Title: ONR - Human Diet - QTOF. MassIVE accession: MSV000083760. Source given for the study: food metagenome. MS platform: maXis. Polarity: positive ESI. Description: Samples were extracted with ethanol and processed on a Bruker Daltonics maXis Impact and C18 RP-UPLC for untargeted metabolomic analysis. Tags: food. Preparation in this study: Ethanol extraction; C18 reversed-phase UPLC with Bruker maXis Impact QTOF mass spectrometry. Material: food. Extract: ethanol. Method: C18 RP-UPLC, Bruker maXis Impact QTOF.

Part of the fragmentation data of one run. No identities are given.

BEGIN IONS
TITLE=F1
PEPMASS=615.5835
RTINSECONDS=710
615.581 100
613.566 3
181.088 2
209.119 1
225.045 1
253.146 1
END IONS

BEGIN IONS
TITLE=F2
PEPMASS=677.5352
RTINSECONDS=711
677.534 100
675.520 53
475.347 13
449.323 13
237.146 12
477.357 11
663.455 9
551.329 7
495.264 7
607.398 6
439.373 6
489.393 4
608.387 4
440.373 3
107.965 3
283.274 3
95.088 3
455.381 3
END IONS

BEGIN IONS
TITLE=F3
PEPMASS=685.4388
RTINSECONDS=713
685.439 100
END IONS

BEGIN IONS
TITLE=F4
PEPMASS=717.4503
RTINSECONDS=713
619.472 100
551.332 59
495.270 50
597.491 48
607.394 42
620.474 40
717.446 34
120.966 32
663.457 30
598.494 20
577.520 14
439.209 13
621.482 10
109.103 9
121.105 8
437.208 8
599.495 7
578.525 7
END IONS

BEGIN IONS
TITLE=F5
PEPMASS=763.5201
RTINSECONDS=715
101.072 100
184.073 47
457.235 20
621.488 11
164.008 9
185.080 9
664.321 8
622.483 7
458.235 7
120.967 5
599.506 5
102.075 5
760.576 4
625.507 4
761.458 4
337.276 4
720.457 4
760.516 4
END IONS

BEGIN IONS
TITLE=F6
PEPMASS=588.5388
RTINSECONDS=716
306.281 100
308.297 79
307.283 30
326.307 26
324.290 20
309.299 17
325.295 7
327.315 5
310.306 2
115.967 2
109.103 2
121.102 2
62.057 1
585.522 1
586.531 1
529.392 1
117.957 1
586.443 1
END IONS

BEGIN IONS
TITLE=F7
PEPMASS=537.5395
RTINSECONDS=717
282.281 100
299.307 21
283.284 19
281.297 15
300.311 5
537.539 4
256.266 2
310.311 1
311.297 1
284.283 1
END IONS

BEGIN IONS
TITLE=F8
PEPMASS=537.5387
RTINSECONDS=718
282.281 100
299.308 21
283.284 21
281.297 17
300.310 4
537.537 3
284.290 2
END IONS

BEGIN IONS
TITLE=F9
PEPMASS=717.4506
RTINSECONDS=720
619.473 100
597.490 67
620.476 50
717.449 42
120.967 30
598.497 21
621.484 14
599.495 10
577.530 6
437.209 5
135.117 5
263.238 4
457.237 4
537.538 4
578.533 4
601.520 3
455.212 3
617.462 3
END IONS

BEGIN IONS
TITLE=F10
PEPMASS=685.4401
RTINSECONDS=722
685.440 100
615.499 81
616.500 27
617.494 4
90.978 3
618.506 2
683.599 2
381.156 2
END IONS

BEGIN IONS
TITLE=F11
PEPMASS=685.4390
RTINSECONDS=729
685.438 100
615.499 65
616.505 26
617.503 5
313.276 3
337.277 3
90.975 3
END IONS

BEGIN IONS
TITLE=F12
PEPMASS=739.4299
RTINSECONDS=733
739.433 100
459.193 24
461.207 24
599.506 18
600.504 8
460.196 8
306.281 7
142.949 7
603.542 5
120.968 5
577.518 4
462.219 3
737.400 3
124.938 3
164.012 3
463.220 3
639.514 3
307.284 2
END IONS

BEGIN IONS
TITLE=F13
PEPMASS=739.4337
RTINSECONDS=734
739.433 100
461.209 27
459.191 23
142.949 10
599.503 8
124.937 8
462.209 6
460.198 4
463.214 4
164.010 3
306.278 2
601.520 2
600.514 2
595.457 2
461.160 2
737.495 2
203.050 2
END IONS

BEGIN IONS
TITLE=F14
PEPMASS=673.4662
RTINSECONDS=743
605.477 100
606.480 33
383.318 13
405.301 11
439.380 8
461.364 6
384.314 5
221.114 3
607.479 3
END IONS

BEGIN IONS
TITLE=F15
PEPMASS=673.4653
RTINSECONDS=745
605.480 100
606.485 53
405.300 24
383.322 14
439.385 9
264.266 8
384.314 6
440.383 6
95.088 5
END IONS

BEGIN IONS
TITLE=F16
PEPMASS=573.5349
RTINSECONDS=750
573.532 100
571.423 28
181.086 7
123.044 5
195.096 5
END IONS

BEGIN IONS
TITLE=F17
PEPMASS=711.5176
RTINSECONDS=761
643.531 100
644.532 51
645.537 9
708.175 5
619.469 4
END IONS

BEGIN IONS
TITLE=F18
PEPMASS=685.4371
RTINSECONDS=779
685.439 100
683.430 8
158.964 7
179.068 6
683.614 6
682.451 5
END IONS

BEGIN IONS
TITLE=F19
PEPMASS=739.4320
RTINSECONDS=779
739.430 100
461.208 27
599.500 16
459.186 14
737.596 11
577.521 10
124.937 9
462.210 9
737.499 8
600.501 7
306.280 7
164.009 6
737.402 6
624.490 5
142.950 5
736.478 4
END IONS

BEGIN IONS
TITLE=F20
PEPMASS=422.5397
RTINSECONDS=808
131.002 100
149.013 57
132.005 16
331.957 15
98.974 14
333.951 8
82.982 8
287.954 8
315.882 8
164.986 7
86.976 7
393.968 7
END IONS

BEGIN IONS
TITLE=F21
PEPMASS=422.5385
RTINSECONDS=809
131.002 100
149.011 40
393.970 15
112.992 13
415.973 12
331.951 12
269.939 9
413.978 8
167.021 7
245.941 6
270.988 5
119.002 5
248.921 5
291.942 5
301.861 5
98.975 5
290.932 5
END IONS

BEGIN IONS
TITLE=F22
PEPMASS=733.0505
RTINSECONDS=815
644.007 100
622.031 41
131.003 19
377.024 12
645.006 11
115.037 9
149.011 9
623.026 6
602.026 4
134.999 3
END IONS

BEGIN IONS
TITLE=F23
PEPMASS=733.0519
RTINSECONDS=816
644.010 100
622.030 62
131.001 37
115.036 27
645.013 23
377.014 18
149.012 12
623.026 7
132.006 5
602.025 5
END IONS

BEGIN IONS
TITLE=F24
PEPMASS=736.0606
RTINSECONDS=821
644.011 100
622.032 38
131.001 21
645.012 20
377.018 12
623.032 8
115.038 8
149.011 6
602.030 5
646.011 4
677.973 3
680.002 3
END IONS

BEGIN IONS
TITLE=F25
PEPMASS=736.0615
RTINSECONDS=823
644.010 100
622.028 24
645.008 18
115.038 14
131.002 9
377.018 7
623.029 6
602.022 5
646.000 4
621.964 3
540.006 3
END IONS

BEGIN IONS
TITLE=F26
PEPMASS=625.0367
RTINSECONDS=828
622.029 100
623.032 19
540.006 10
477.989 4
558.017 3
393.971 2
475.993 2
455.988 2
415.973 2
413.978 1
541.010 1
331.955 1
END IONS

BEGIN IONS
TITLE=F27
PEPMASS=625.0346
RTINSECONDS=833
622.029 100
623.032 18
540.006 10
477.989 4
558.017 3
393.972 3
475.993 2
455.987 2
413.976 2
415.973 2
541.009 1
331.954 1
END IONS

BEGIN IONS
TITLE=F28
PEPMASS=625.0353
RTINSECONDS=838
622.029 100
623.032 18
540.006 12
477.990 4
558.017 4
393.971 2
475.993 2
455.988 2
541.009 2
331.954 1
415.972 1
413.977 1
END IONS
